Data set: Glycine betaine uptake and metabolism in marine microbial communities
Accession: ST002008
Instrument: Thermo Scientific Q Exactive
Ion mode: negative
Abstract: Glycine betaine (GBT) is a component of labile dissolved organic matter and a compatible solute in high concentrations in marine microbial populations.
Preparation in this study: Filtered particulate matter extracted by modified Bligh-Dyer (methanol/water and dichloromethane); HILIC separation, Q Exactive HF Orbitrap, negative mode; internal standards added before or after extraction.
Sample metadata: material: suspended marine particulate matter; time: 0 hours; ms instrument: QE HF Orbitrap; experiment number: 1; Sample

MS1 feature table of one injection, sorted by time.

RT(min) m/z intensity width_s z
2.72 96.959 4.6e5 12 -
2.72 156.996 1.1e5 5 -
2.72 426.839 1.0e5 10 -
2.73 129.055 1.4e5 11 -
2.73 187.062 1.0e5 5 -
2.75 121.051 6.0e5 6 -
2.75 163.062 4.1e5 7 -
2.75 148.051 4.1e5 6 -
2.75 122.035 3.8e5 6 -
2.75 175.062 2.5e5 8 -
2.75 189.077 2.4e5 6 -
2.75 124.050 2.1e5 8 -
2.75 110.035 1.9e5 5 -
2.75 198.078 1.4e5 4 -
2.77 105.045 4.2e5 5 -
2.77 118.040 4.0e5 9 -
2.77 136.051 3.9e5 7 -
2.77 131.035 3.7e5 6 -
2.77 171.067 3.6e5 6 -
2.77 162.067 2.1e5 5 -
2.77 144.056 1.6e5 5 -
2.77 137.035 9.6e4 6 -
2.78 157.051 3.3e5 5 -
2.78 130.040 3.2e5 7 -
2.78 92.049 1.2e5 9 -
2.80 143.915 1.7e5 21 -
2.80 140.965 1.4e5 15 -
2.83 74.993 2.8e5 32 -
2.83 90.970 2.0e5 40 -
2.83 228.012 2.0e5 15 -
2.83 208.061 1.0e5 8 -
2.84 60.974 1.6e5 14 -
2.86 117.018 1.2e5 7 -
2.89 61.036 3.8e5 77 -
2.89 227.202 1.1e5 12 -
2.94 102.055 1.4e5 23 -
2.94 146.965 1.1e5 11 -
2.94 154.087 9.6e4 7 -
2.95 426.839 1.6e5 7 -
2.95 428.837 1.5e5 14 -
